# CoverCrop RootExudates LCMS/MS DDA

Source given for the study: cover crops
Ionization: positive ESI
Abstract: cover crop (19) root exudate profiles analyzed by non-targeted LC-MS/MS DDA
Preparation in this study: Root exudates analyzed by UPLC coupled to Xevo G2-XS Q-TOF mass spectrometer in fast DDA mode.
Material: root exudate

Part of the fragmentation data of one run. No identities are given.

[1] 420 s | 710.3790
mass  RA
95.087  0.027
147.121  0.030
231.183  0.032
392.236  0.021
485.285  0.027
489.190  0.032
575.374  0.042
611.239  0.023
657.360  0.038
663.272  0.024
678.367  1.000
679.372  0.534
680.378  0.021
692.483  0.024

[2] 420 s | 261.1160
mass  RA
85.027  0.314
90.022  0.534
91.053  0.305
93.080  0.449
95.086  0.449
138.063  0.669
173.121  0.398
191.160  0.322
205.090  1.000
218.099  0.492
219.108  0.381
233.125  0.373
246.126  0.314
247.080  0.314

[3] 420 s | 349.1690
mass  RA
107.089  0.246
119.087  0.147
161.099  0.121
174.102  0.161
256.266  0.175
257.266  0.232
259.103  0.234
267.216  0.121
268.115  0.125
275.207  0.130
291.162  0.147
303.194  0.128
331.182  0.156
333.181  1.000

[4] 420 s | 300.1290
mass  RA
107.046  0.175
107.054  0.282
129.070  0.064
135.080  1.000
136.088  0.077
144.079  0.041
166.123  0.042
172.077  0.914
173.080  0.074
174.016  0.055
208.112  0.043
212.070  0.043
254.153  0.091
300.128  0.041

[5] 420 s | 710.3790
mass  RA
171.968  0.041
232.189  0.041
292.220  0.041
369.149  0.041
387.273  0.045
587.240  0.043
588.339  0.081
602.347  0.043
620.183  0.056
621.634  0.064
654.906  0.063
678.365  1.000
679.374  0.574
710.372  0.295

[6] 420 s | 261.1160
mass  RA
93.074  0.427
105.084  0.479
112.112  0.368
119.090  0.419
121.102  0.513
129.066  0.470
142.071  0.402
146.079  0.445
159.076  0.496
162.131  0.376
188.141  0.505
246.123  0.805
247.130  0.966
247.147  1.000

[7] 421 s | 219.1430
mass  RA
91.052  0.100
105.075  0.136
119.085  0.262
121.102  0.365
128.063  0.085
129.073  0.095
133.102  0.499
134.110  0.104
145.103  0.120
161.097  0.094
161.136  0.208
203.138  0.388
203.147  1.000
204.147  0.158

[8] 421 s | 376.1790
mass  RA
91.056  0.239
134.102  0.176
180.108  0.201
254.877  0.221
300.197  0.418
301.173  1.000
301.185  0.433
302.177  0.270
317.175  0.335
334.074  0.187
335.177  0.166
340.191  0.256
347.237  0.204
358.317  0.187

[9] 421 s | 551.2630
mass  RA
229.049  1.000
247.111  0.213
287.205  0.270
298.150  0.237
335.115  0.246
387.309  0.242
389.230  0.327
463.306  0.346
467.046  0.275
494.187  0.242
498.124  0.246
522.309  0.318
533.229  0.218
543.602  0.356

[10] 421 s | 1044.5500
mass  RA
177.040  0.044
305.092  0.057
317.051  0.048
335.055  0.046
353.071  0.266
407.369  1.000
408.368  0.258
512.383  0.061
822.280  0.054
895.940  0.073
946.426  0.047
998.423  0.069
1011.320  0.058
1021.573  0.049

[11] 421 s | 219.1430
mass  RA
91.057  0.124
105.071  0.148
119.087  0.354
121.104  0.389
133.103  0.193
159.118  0.083
161.097  0.141
161.132  0.122
170.107  0.112
173.100  0.096
187.108  0.089
187.117  0.092
188.119  0.141
203.144  1.000

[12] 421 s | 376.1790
mass  RA
71.052  0.161
149.066  0.171
166.136  0.115
253.190  0.210
277.153  0.115
289.123  0.143
301.179  1.000
302.184  0.150
316.186  0.118
317.167  0.287
319.189  0.451
319.200  0.174
344.130  0.115
358.303  0.151

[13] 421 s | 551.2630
mass  RA
229.045  1.000
229.053  0.593
251.128  0.845
261.123  0.305
307.161  0.532
350.069  0.469
386.225  0.540
458.220  0.360
464.083  0.368
480.380  0.399
487.220  0.336
491.265  0.485
511.160  0.493
533.317  0.352

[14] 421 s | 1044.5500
mass  RA
189.171  0.081
335.064  0.103
353.074  0.182
353.097  0.150
407.354  0.131
407.376  1.000
408.370  0.193
408.385  0.087
511.384  0.095
798.425  0.081
999.477  0.105
1005.351  0.107
1036.834  0.077
1041.511  0.113

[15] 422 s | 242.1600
mass  RA
114.962  0.077
170.099  0.072
171.103  0.153
171.111  0.095
184.112  0.166
185.122  1.000
186.122  0.152
198.130  0.276
199.135  0.732
199.147  0.110
200.138  0.153
212.143  0.154
213.154  0.280
227.172  0.137

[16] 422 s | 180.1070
mass  RA
94.067  0.046
96.085  0.063
98.963  0.048
108.077  0.045
110.059  0.058
117.060  0.057
118.065  0.101
122.063  0.079
124.077  0.355
136.076  0.446
137.084  1.000
138.088  0.056
152.064  0.055
165.073  0.047

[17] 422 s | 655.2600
mass  RA
210.119  0.643
239.169  0.658
259.156  0.803
321.238  0.714
367.242  0.625
399.131  0.625
419.223  0.786
459.061  0.625
469.723  0.625
477.269  0.803
527.198  0.625
545.261  0.732
623.215  0.803
637.200  1.000

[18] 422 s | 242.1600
mass  RA
157.091  0.070
171.106  0.130
184.114  0.256
185.121  1.000
186.126  0.208
198.126  0.091
198.139  0.076
199.135  0.737
200.139  0.125
213.152  0.167
214.152  0.061
214.160  0.044
227.169  0.051
228.173  0.082

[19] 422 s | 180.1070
mass  RA
94.067  0.041
96.082  0.031
98.967  0.029
108.082  0.033
110.065  0.027
117.059  0.037
118.064  0.067
122.060  0.123
122.067  0.031
124.077  0.300
125.080  0.031
136.076  0.489
137.083  1.000
138.090  0.044

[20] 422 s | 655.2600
mass  RA
186.064  0.434
207.144  0.398
341.084  0.542
419.301  0.458
457.237  0.422
483.122  0.398
556.867  0.410
562.775  0.711
571.281  0.422
581.288  0.591
585.307  0.723
605.205  0.603
620.273  0.735
637.287  1.000

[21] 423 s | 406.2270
mass  RA
86.102  0.295
109.104  0.423
114.091  0.410
135.120  0.277
187.146  0.542
187.156  0.520
265.049  0.303
316.231  0.473
317.214  0.559
335.224  1.000
336.228  0.636
347.266  0.375
388.251  0.384
406.223  0.861

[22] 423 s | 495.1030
mass  RA
201.191  0.389
250.121  0.378
310.917  0.589
312.289  0.422
329.183  0.478
342.170  1.000
345.810  0.545
347.234  0.585
366.779  0.578
413.235  0.400
416.229  0.422
477.264  0.400
478.339  0.845
495.102  0.599

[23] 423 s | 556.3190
mass  RA
97.065  0.586
127.044  0.464
176.149  1.000
213.122  0.708
261.185  0.646
272.091  0.524
282.188  0.476
434.203  0.561
454.162  0.524
469.176  0.476
497.214  0.476
500.228  0.634
521.057  0.598
539.148  0.646

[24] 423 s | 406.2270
mass  RA
107.088  0.556
149.093  0.477
171.020  0.503
187.152  0.621
203.179  0.483
208.071  0.582
319.232  0.805
327.177  0.510
334.232  0.490
335.225  1.000
347.260  0.497
388.246  0.471
389.238  0.471
406.224  0.438

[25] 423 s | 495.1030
mass  RA
181.128  0.826
208.082  0.563
227.179  0.710
231.086  0.840
251.088  0.580
251.134  0.522
271.775  0.580
311.253  0.754
313.279  0.594
378.218  1.000
408.234  0.870
450.148  0.565
455.122  0.667
460.232  0.623

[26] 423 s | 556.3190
mass  RA
133.087  0.488
196.169  0.588
213.137  0.813
259.058  0.550
291.175  0.500
420.041  0.513
448.066  0.525
470.099  0.638
495.276  0.688
501.293  0.600
509.297  0.513
521.385  0.788
539.425  0.740
548.603  1.000

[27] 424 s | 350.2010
mass  RA
107.087  0.085
121.104  0.083
131.086  0.214
133.101  0.120
135.080  0.071
145.101  0.115
149.096  0.096
159.117  0.113
173.134  0.102
201.127  0.092
247.204  0.075
257.190  0.136
275.201  1.000
276.206  0.116

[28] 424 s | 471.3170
mass  RA
93.072  0.427
119.087  0.580
149.022  0.695
175.147  0.420
193.171  0.408
201.173  0.758
205.158  1.000
207.064  0.401
207.115  0.408
395.334  0.618
407.333  0.745
453.036  0.478
453.246  0.433
453.338  0.649

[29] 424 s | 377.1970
mass  RA
93.077  0.161
131.091  0.169
133.102  0.167
135.082  1.000
143.093  0.164
159.115  0.153
173.098  0.146
189.090  0.352
193.118  0.146
234.152  0.125
278.214  0.282
295.082  0.140
295.156  0.236
302.220  0.148

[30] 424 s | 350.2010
mass  RA
105.070  0.093
119.088  0.098
121.101  0.075
131.087  0.221
133.103  0.075
135.081  0.066
145.103  0.165
159.118  0.128
163.112  0.089
173.133  0.072
175.112  0.066
257.192  0.109
275.202  1.000
276.204  0.115

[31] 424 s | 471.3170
mass  RA
149.024  0.477
152.114  0.272
159.125  0.334
173.133  0.223
191.187  0.249
201.169  0.241
205.157  0.547
205.166  0.279
213.104  0.276
213.170  0.312
240.151  0.290
265.114  0.305
349.271  0.321
471.317  1.000

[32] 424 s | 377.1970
mass  RA
79.057  0.270
91.061  0.456
115.083  0.369
121.073  0.298
135.079  0.596
145.100  0.331
159.121  0.656
183.085  0.347
207.131  0.265
235.148  0.433
269.074  0.325
269.223  0.342
278.212  1.000
359.222  0.265

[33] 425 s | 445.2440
mass  RA
123.080  0.045
186.160  0.059
206.047  0.867
225.126  0.046
235.140  0.045
240.234  1.000
240.255  0.099
241.241  0.177
307.269  0.140
307.282  0.085
353.708  0.055
360.181  0.110
371.097  0.095
445.241  0.135

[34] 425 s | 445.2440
mass  RA
122.110  0.160
175.158  0.141
191.144  0.120
206.045  0.496
240.234  1.000
241.238  0.506
241.248  0.193
246.125  0.152
272.086  0.133
345.193  0.131
363.139  0.131
363.266  0.123
427.295  0.160
445.242  0.698

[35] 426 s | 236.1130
mass  RA
166.077  0.030
166.087  0.025
193.093  0.029
195.106  0.030
206.100  0.048
207.097  0.029
207.109  0.027
208.112  0.214
209.112  0.026
220.112  0.128
221.120  1.000
222.117  0.054
222.127  0.100

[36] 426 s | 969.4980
mass  RA
423.360  0.178
642.313  0.143
659.268  0.147
727.928  0.175
740.312  0.196
741.298  0.277
741.818  0.231
807.943  0.204
815.439  0.268
816.449  0.227
896.468  0.458
896.966  0.349
963.503  0.145
969.490  1.000

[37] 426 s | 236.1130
mass  RA
206.099  0.026
207.108  0.027
208.113  0.188
209.116  0.032
220.112  0.101
221.120  1.000
222.121  0.137
222.133  0.056

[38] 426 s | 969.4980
mass  RA
145.861  0.235
424.127  0.239
441.368  0.274
597.379  0.316
741.320  0.214
741.807  0.298
808.937  0.323
815.933  0.516
817.469  0.267
890.000  0.253
896.459  0.410
896.972  0.207
897.466  0.239
969.488  1.000

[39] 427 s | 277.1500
mass  RA
79.054  0.101
81.070  0.217
81.076  0.072
95.085  0.057
105.068  0.048
105.074  0.056
107.083  0.049
109.064  0.090
125.059  0.078
137.061  1.000
138.064  0.064
147.120  0.049
149.104  0.065
201.054  0.067

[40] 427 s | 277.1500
mass  RA
79.057  0.056
81.067  0.060
81.073  0.176
91.056  0.131
107.085  0.060
109.067  0.116
109.075  0.065
119.084  0.070
131.086  0.057
137.060  1.000
138.066  0.081
143.087  0.059
151.076  0.076
157.100  0.055

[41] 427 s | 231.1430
mass  RA
91.055  0.569
107.087  0.579
119.084  0.682
131.084  0.480
133.102  0.376
143.087  0.327
147.120  0.400
156.103  0.390
160.091  0.344
161.095  1.000
163.119  0.395
171.115  0.403
175.110  0.683
213.166  0.461

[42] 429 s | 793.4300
mass  RA
141.018  0.197
159.032  0.258
189.161  0.122
191.179  0.121
203.181  0.121
217.194  0.105
405.347  0.294
405.367  0.248
423.365  1.000
424.370  0.330
441.375  0.118
441.390  0.113
581.385  0.209
793.428  0.380

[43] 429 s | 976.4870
mass  RA
499.231  0.234
654.383  0.997
654.884  0.560
654.904  0.370
655.393  0.409
742.403  0.568
742.913  0.501
815.433  0.867
815.915  0.263
815.938  0.606
816.442  1.000
816.953  0.483
903.961  0.347
976.500  0.367

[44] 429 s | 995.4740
mass  RA
453.287  0.007
473.271  0.010
537.092  0.014
673.373  0.031
674.364  0.029
680.026  0.009
749.647  0.008
791.417  0.018
817.305  0.008
919.428  0.016
922.908  0.008
947.778  0.008
976.118  0.013
995.468  1.000

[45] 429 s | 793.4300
mass  RA
133.098  0.096
141.020  0.121
159.031  0.183
177.165  0.074
203.180  0.134
205.168  0.152
217.190  0.100
405.356  0.337
406.356  0.092
423.363  1.000
424.354  0.077
424.370  0.250
581.394  0.103
599.408  0.073

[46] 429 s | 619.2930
mass  RA
133.080  0.178
160.128  0.135
203.183  0.152
328.059  0.112
349.093  1.000
350.096  0.126
427.427  0.271
457.257  0.452
457.270  0.282
458.271  0.235
497.200  0.172
502.673  0.317
547.904  0.152
602.440  0.129

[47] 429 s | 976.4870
mass  RA
654.385  0.846
654.882  0.989
654.903  0.926
655.402  0.568
742.397  0.919
742.422  0.914
742.912  0.875
748.823  0.448
815.430  0.906
815.924  0.483
815.949  0.451
816.437  1.000
816.944  0.888
830.923  0.804

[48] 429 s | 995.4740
mass  RA
673.300  0.022
673.377  0.054
740.986  0.046
764.830  0.022
805.222  0.017
834.397  0.020
866.483  0.015
876.379  0.017
906.405  0.012
953.208  0.017
955.742  0.013
963.475  0.013
985.278  0.020
995.467  1.000

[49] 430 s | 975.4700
mass  RA
521.113  0.011
522.124  0.010
578.663  0.019
582.426  0.016
653.372  0.015
654.371  0.014
670.335  0.017
712.367  0.010
740.754  0.011
742.394  0.015
742.414  0.011
742.904  0.024
884.483  0.011
975.458  1.000

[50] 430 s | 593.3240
mass  RA
135.046  0.135
314.107  0.175
327.175  0.207
354.129  0.131
419.253  0.151
433.112  0.163
463.261  0.136
529.314  0.147
534.267  0.342
553.162  0.207
553.329  0.175
575.393  0.235
576.244  0.139
593.318  1.000

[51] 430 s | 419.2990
mass  RA
107.092  0.637
121.032  0.427
135.116  0.522
185.128  0.510
187.150  0.557
210.147  0.701
237.089  0.673
238.098  0.420
254.208  0.400
317.222  0.478
379.159  0.561
401.321  1.000
402.278  0.427
419.294  0.645

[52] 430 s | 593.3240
mass  RA
100.119  0.278
106.078  0.286
156.083  0.468
182.136  0.325
420.174  0.317
449.294  0.357
457.211  0.484
501.268  0.436
504.222  0.619
512.252  0.484
533.318  1.000
553.292  0.286
557.337  0.484
575.098  0.349

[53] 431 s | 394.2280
mass  RA
100.112  0.271
146.873  0.227
186.077  0.195
199.149  0.211
205.121  0.346
256.173  0.211
264.165  0.233
267.185  0.238
276.121  0.249
302.179  0.514
307.194  0.557
319.212  0.201
319.226  1.000
394.226  0.574

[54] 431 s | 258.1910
mass  RA
91.056  0.307
129.067  0.437
132.087  0.314
140.066  0.355
183.078  0.580
186.122  0.335
186.132  1.000
187.137  0.307
200.144  0.335
201.148  0.430
212.165  0.293
215.168  0.437
228.175  0.642
242.198  0.266

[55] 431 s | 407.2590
mass  RA
167.145  0.130
177.126  0.184
182.151  0.142
329.254  0.167
346.278  1.000
347.256  0.691
347.270  0.590
348.261  0.107
364.286  0.456
365.292  0.174
371.269  0.308
372.256  0.224
389.279  0.155
390.264  0.177

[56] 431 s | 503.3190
mass  RA
138.100  0.654
187.150  0.913
205.158  0.753
289.150  0.445
393.069  0.827
397.219  0.457
424.252  0.778
430.207  0.642
439.318  1.000
457.336  0.457
458.294  0.778
463.185  0.506
486.360  0.605
487.177  0.506

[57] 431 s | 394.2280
mass  RA
119.089  0.857
151.153  0.494
155.097  0.585
175.083  0.545
203.151  1.000
218.063  0.519
220.148  0.468
274.199  0.870
275.121  0.585
284.160  0.701
284.179  0.662
319.227  0.792
335.216  0.542
364.225  0.545

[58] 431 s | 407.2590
mass  RA
86.098  0.128
167.147  0.089
177.134  0.086
182.155  0.125
263.203  0.121
329.250  0.111
346.276  0.961
347.262  1.000
348.259  0.121
364.286  0.515
371.270  0.311
372.278  0.120
389.283  0.261
390.264  0.143

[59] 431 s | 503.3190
mass  RA
70.063  0.372
109.103  0.389
113.067  0.708
177.103  0.389
205.173  0.646
233.155  0.398
377.176  0.504
391.067  0.380
438.249  0.584
443.262  0.372
467.074  1.000
484.225  0.717
486.155  0.372
489.361  0.637

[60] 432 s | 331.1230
mass  RA
121.099  0.623
130.062  0.455
131.086  0.494
145.103  0.416
149.104  0.389
175.079  0.389
189.088  0.740
191.088  0.389
211.121  0.455
231.109  1.000
239.142  0.818
249.195  0.805
272.154  0.533
295.041  0.533
